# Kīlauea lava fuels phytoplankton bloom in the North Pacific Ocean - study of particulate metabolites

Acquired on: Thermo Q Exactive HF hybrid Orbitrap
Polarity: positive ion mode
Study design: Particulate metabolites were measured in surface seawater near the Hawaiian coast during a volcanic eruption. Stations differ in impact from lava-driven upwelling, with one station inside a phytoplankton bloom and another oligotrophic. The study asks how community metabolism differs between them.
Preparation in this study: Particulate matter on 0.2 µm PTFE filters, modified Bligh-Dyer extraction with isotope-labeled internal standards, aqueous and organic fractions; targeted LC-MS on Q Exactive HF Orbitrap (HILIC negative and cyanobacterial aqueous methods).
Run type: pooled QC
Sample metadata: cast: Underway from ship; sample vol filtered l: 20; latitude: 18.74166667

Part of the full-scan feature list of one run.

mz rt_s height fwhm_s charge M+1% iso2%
164.0670 31 7.6e5 1 - - -
172.9771 32 7.8e5 2 - - -
114.9718 32 7.6e5 3 - - -
141.0509 32 7.1e5 1 - - -
122.0195 32 5.2e5 1 - - -
90.9482 32 4.4e5 2 - - -
133.9270 32 4.0e5 2 - - -
111.0920 32 3.3e5 2 - - -
121.9664 32 3.3e5 4 - - -
96.9614 32 3.0e5 2 - - -
170.9610 32 2.2e5 3 - - -
136.0618 32 2.1e5 3 - - -
196.0480 32 2.0e5 4 - - -
109.0764 32 1.7e5 4 - - -
103.9560 32 1.7e5 3 - - -
169.9977 32 1.6e5 3 - - -
166.9432 32 1.4e5 3 - - -
354.0333 32 1.4e5 3 - - -
112.0873 32 1.3e5 3 - - -
123.9646 32 1.2e5 3 - - -
184.9610 32 1.1e5 3 - - -
294.8630 32 1.0e5 2 - - -
303.8839 32 9.7e4 3 - - -
236.9387 32 8.9e4 3 - - -
151.0979 32 8.4e4 2 - - -
275.8890 32 7.8e4 3 - - -
278.8906 32 7.7e4 3 - - -
147.9451 32 7.6e4 2 - - -
108.5179 32 7.3e4 2 - - -
293.8550 32 7.2e4 2 - - -
97.0765 32 6.9e4 3 - - -
293.9995 32 6.9e4 3 - - -
104.0091 32 6.5e4 3 - - -
135.9702 32 6.1e4 1 - - -
284.8340 32 5.8e4 3 - - -
129.9514 32 5.7e4 3 - - -
185.0420 32 5.7e4 3 - - -
202.9512 32 5.6e4 2 - - -
284.8537 32 5.2e4 3 - - -
165.9830 32 3.8e5 3 - - -
